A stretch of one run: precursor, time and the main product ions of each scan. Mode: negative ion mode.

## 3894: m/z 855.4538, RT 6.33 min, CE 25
strong (>30%): 413.2232 651.4901
medium (5-30%): 214.0325 174.9561 481.2115 831.7347 492.9287 661.9128 719.4779 76.9303

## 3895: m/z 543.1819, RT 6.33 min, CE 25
strong (>30%): 174.9558 413.2229 543.1821
medium (5-30%): 146.9609 244.8042 475.3713
weak (<5%): 197.1210

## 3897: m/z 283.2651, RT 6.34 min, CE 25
strong (>30%): 283.2652
weak (<5%): 146.9599

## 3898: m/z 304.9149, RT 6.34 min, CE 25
strong (>30%): 174.9559
medium (5-30%): 146.9607
weak (<5%): 304.9162

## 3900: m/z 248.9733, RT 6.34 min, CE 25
strong (>30%): 112.9849 248.9739
medium (5-30%): 180.9122
weak (<5%): 180.9237 180.9726

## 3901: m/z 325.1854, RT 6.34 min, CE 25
strong (>30%): 325.1850
medium (5-30%): 189.0079
weak (<5%): 283.2669 85.9521 92.1160 126.9043 104.9533

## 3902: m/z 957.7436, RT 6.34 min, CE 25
strong (>30%): 651.4901 889.7582
weak (<5%): 258.7759 145.0572 122.1582 149.1854 519.4105 126.9732

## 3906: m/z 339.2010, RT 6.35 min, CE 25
strong (>30%): 339.2013
weak (<5%): 112.9849 203.9372 134.9760

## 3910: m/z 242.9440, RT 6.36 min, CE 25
strong (>30%): 174.9559
medium (5-30%): 146.9608

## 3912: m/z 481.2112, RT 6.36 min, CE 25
strong (>30%): 413.2236 174.9559
medium (5-30%): 146.9606
weak (<5%): 84.9586 294.8930 276.9097

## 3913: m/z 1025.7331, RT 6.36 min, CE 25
strong (>30%): 651.4916 413.2252 889.7642
medium (5-30%): 994.7065 539.4889 88.9527 136.0580

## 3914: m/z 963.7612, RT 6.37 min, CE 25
strong (>30%): 589.5196 351.2527 283.2661
medium (5-30%): 314.7812 768.1119 266.0016 214.0772 94.0698

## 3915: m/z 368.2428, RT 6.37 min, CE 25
strong (>30%): 164.9272 368.2412 232.9165 174.9559
medium (5-30%): 231.9337 187.9417 321.7702

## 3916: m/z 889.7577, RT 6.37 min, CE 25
strong (>30%): 889.7579
medium (5-30%): 301.8988 283.2645 174.9556
weak (<5%): 75.9445 180.2155 251.2580

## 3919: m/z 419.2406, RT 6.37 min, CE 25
strong (>30%): 419.2404 351.2530 112.9850 283.2661
medium (5-30%): 375.1784 333.0038 174.9560 364.7199 97.9223

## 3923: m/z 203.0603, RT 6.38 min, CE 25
strong (>30%): 161.0129
medium (5-30%): 203.0604 114.9380 118.9655 156.9989
weak (<5%): 158.9967 115.9203 160.8933 175.0645

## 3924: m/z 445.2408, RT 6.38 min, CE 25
strong (>30%): 445.2397
medium (5-30%): 104.9532 174.9558 162.8942

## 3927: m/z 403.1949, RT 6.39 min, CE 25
strong (>30%): 403.1958
medium (5-30%): 96.9595 96.9691 373.1845 375.1985 127.0266 319.1561 348.7224 241.9644

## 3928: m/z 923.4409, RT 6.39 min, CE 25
strong (>30%): 413.2217 651.4923 174.9550
medium (5-30%): 303.2308

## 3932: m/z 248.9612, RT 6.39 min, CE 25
strong (>30%): 112.9849
medium (5-30%): 180.9120
weak (<5%): 180.9236 180.9721

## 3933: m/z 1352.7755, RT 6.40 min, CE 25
strong (>30%): 290.0886 87.0079 213.9946 1352.7615
medium (5-30%): 301.9504 101.0237 683.0151 620.1302 848.1022 371.8217 215.7895 383.6806 118.0289

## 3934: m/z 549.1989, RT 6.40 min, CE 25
strong (>30%): 413.2236 174.9562
medium (5-30%): 481.2093 412.8755 400.3523 242.9450
weak (<5%): 383.9041 301.9451 294.7010 122.9441

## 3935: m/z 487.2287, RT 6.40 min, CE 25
strong (>30%): 351.2540 112.9851 283.2646
medium (5-30%): 211.2097 174.9564 452.6862 377.2188 117.0887 180.9137

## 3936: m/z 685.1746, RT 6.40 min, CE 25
strong (>30%): 413.2215 174.9555 481.2126
medium (5-30%): 242.9449 357.7248 275.7866 249.7301

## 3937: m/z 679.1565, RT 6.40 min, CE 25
strong (>30%): 543.1841 174.9564 413.2227 213.7685
medium (5-30%): 304.9153 194.1281 142.9685 177.1216

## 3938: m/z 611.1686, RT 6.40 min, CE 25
strong (>30%): 543.1817 174.9562 413.2244 215.0383
medium (5-30%): 215.0189 244.0155 338.8832 400.4432 243.2464 442.1359 298.7951 225.2306 332.0066

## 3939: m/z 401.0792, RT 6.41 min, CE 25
strong (>30%): 112.9850 331.1087 357.0913
medium (5-30%): 313.0989 180.9729 264.9385 340.0834 204.7741 208.8912 157.9365 203.7641

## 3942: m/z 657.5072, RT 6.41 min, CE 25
strong (>30%): 351.2531 283.2664 657.5092 589.5180
medium (5-30%): 81.0669 586.7599 88.1181 100.9572 153.0703 181.9370

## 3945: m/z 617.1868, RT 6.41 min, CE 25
strong (>30%): 413.2224 174.9558
medium (5-30%): 242.9441 481.2127 475.0293 191.1761 104.9425 82.8947

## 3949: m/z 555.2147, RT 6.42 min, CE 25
strong (>30%): 351.2531 112.9848 487.1748
medium (5-30%): 238.7585

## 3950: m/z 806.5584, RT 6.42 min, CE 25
strong (>30%): 281.2509 746.5408 257.2134
medium (5-30%): 267.2350 306.8886 96.9066

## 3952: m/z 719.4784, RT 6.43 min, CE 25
strong (>30%): 651.4881 413.2240
medium (5-30%): 89.9438 577.5172 536.5312 119.0930

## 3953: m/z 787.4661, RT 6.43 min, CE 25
strong (>30%): 413.2236 651.4901 703.6473
medium (5-30%): 526.2785 308.8088

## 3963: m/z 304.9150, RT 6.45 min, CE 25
strong (>30%): 174.9559
medium (5-30%): 146.9608
weak (<5%): 304.9140

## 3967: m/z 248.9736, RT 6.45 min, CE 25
strong (>30%): 112.9849 248.9740
medium (5-30%): 180.9118
weak (<5%): 180.9230 180.9729

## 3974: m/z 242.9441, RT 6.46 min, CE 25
strong (>30%): 174.9559
medium (5-30%): 146.9607

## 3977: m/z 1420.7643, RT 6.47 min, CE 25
strong (>30%): 290.0894 538.2304 100.9089 294.9916

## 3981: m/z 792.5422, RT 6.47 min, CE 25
strong (>30%): 253.2179 254.2211 327.2363
medium (5-30%): 281.2494 328.2396 732.5250 283.2446 243.1958 284.2476 740.7269 269.2140 111.0988

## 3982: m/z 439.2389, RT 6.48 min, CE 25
strong (>30%): 439.2394
medium (5-30%): 166.9239 174.9554 409.2275 411.2468 301.9059
weak (<5%): 235.9264 234.9111 374.3438

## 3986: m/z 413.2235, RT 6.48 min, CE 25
strong (>30%): 413.2242
medium (5-30%): 215.9205 385.2295 208.9117 209.9266 131.9116 384.6663 215.9014 373.2945 159.9754 206.8070

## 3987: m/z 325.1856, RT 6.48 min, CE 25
strong (>30%): 325.1841
medium (5-30%): 189.0083 126.9041 174.9554 214.8926 146.9607
weak (<5%): 313.0476 210.9481 104.9533

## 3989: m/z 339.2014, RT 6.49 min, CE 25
strong (>30%): 339.2011
medium (5-30%): 112.9852 288.9065 202.9644
weak (<5%): 203.0055

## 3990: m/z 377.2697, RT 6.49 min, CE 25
strong (>30%): 309.2815 377.2698
medium (5-30%): 104.9531 172.9415 112.9850 308.9018

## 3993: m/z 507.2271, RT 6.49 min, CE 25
strong (>30%): 439.2390 174.9565
medium (5-30%): 166.9246 309.7903 240.2570 139.8762 235.9263

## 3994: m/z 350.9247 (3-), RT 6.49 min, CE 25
strong (>30%): 214.9490 333.0031 146.9600 283.2654 174.9560 146.9827
medium (5-30%): 307.0219 282.9376 217.9543 999.3044 142.8935 155.1399 81.9525 178.7721 282.8554 92.3924 132.3804 234.8113

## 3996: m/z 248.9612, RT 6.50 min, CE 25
strong (>30%): 112.9849
medium (5-30%): 180.9122
weak (<5%): 180.9238 180.9725

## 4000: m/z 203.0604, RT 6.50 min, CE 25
strong (>30%): 161.0130
medium (5-30%): 203.0602 118.9655 156.9988 114.9379
weak (<5%): 158.9967 184.9504 160.8927 201.0449

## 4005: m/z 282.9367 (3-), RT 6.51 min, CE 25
strong (>30%): 146.9607 214.9489
medium (5-30%): 152.9783 174.9555 217.9565 239.0356 343.6023 172.3825 83.8512 109.1910 654.3492 324.2104 125.5190

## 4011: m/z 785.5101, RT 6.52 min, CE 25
strong (>30%): 112.9850
medium (5-30%): 657.4946 694.2219 398.1673 763.0621 273.2467

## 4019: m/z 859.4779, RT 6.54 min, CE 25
strong (>30%): 253.2184 791.4939 327.2347 334.9719 132.1735
medium (5-30%): 112.9851 324.0683

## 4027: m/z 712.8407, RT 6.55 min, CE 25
strong (>30%): 304.9144
medium (5-30%): 372.9031 174.9558 262.8971 532.7380 439.2751 129.1552 215.8018 288.9400 226.1806 114.9008

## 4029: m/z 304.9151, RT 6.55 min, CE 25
strong (>30%): 174.9559
medium (5-30%): 146.9608
weak (<5%): 304.9155

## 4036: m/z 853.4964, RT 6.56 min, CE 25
strong (>30%): 112.9849
medium (5-30%): 213.9942 180.9726 213.9733 508.8962 127.8347 554.6382

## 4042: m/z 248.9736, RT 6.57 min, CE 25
strong (>30%): 112.9849 248.9740
medium (5-30%): 180.9121
weak (<5%): 180.9236 180.9726

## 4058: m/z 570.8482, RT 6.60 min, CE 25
strong (>30%): 304.9148 174.9562 214.8232 434.8752
medium (5-30%): 366.7525 146.9956 256.9384 92.0285

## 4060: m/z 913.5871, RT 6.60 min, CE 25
strong (>30%): 913.5803
medium (5-30%): 112.9848 257.1575 122.7285

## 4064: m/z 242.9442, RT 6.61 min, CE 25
strong (>30%): 174.9559
medium (5-30%): 146.9608

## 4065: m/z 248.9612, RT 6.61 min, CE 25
strong (>30%): 112.9849
medium (5-30%): 180.9119 180.9235
weak (<5%): 180.9724

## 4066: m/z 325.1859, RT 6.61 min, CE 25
strong (>30%): 325.1841 189.0078
medium (5-30%): 174.9561 146.9610 104.9532 126.9046

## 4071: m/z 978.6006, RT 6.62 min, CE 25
strong (>30%): 112.9851 590.7751 400.2079 641.1869 307.2492 391.7318 244.9734

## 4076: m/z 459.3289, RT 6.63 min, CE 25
strong (>30%): 459.3289
medium (5-30%): 213.7610
weak (<5%): 254.9221 174.9562 102.9559 386.7093 424.2910

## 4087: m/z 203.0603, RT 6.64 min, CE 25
strong (>30%): 161.0129
medium (5-30%): 203.0600 118.9654 156.9992 114.9377
weak (<5%): 158.9975 201.0447 156.9553

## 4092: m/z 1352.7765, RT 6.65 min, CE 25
strong (>30%): 290.0900 87.0079 1173.2827 631.7084 146.8114 105.1301

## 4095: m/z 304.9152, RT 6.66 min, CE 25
strong (>30%): 174.9559
medium (5-30%): 146.9608
weak (<5%): 304.9147

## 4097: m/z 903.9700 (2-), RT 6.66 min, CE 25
strong (>30%): 903.9680 290.0894 87.0078
medium (5-30%): 291.0921 214.7485 142.0505 214.7686 1045.3065 509.6546 112.9845 402.6880 1121.8097 723.5320 154.0488 87.8670 102.9564 162.1279 102.6512

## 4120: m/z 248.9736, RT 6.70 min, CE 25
strong (>30%): 112.9849 248.9740
medium (5-30%): 180.9121
weak (<5%): 180.9232 180.9724

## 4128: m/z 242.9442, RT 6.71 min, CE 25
strong (>30%): 174.9559
medium (5-30%): 146.9608

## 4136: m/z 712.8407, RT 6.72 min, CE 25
strong (>30%): 304.9152
medium (5-30%): 112.9849 174.9563 372.9026 130.9520 448.4088 132.9888 141.8371

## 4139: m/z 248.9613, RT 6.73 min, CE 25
strong (>30%): 112.9849
medium (5-30%): 180.9119
weak (<5%): 180.9233 180.9728

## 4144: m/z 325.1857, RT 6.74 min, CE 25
strong (>30%): 325.1844 189.0082
medium (5-30%): 174.9552 213.9931 146.9601 213.9716 126.9042 279.8550
weak (<5%): 102.9557 142.8826 256.8619 214.9505 104.9535 141.8947 160.9538 120.1544

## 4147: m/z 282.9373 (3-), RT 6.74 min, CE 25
strong (>30%): 146.9608
medium (5-30%): 214.9483 301.9038 152.9777 146.9815 116.6047 648.0552 695.8384 236.9305 125.7487 99.4783 124.9669 147.7589

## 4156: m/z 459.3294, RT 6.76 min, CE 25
strong (>30%): 459.3289
medium (5-30%): 254.9181 174.9554
weak (<5%): 102.9558 371.0131 260.0834 207.9485

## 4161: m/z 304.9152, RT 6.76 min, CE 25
strong (>30%): 174.9559
medium (5-30%): 146.9608
weak (<5%): 304.9149

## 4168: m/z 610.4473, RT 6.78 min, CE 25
strong (>30%): 550.4243
medium (5-30%): 338.8810 214.0801 406.8656 214.0997 104.9691 278.1354

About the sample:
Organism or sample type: Homo sapiens
Mass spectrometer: ABI Sciex 6600 TripleTOF
Preparation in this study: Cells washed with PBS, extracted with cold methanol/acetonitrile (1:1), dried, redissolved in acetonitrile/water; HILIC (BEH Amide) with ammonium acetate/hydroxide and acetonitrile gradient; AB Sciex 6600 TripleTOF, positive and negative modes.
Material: Cultured cells
Strain: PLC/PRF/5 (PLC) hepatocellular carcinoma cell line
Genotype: circLARP2 knockout
This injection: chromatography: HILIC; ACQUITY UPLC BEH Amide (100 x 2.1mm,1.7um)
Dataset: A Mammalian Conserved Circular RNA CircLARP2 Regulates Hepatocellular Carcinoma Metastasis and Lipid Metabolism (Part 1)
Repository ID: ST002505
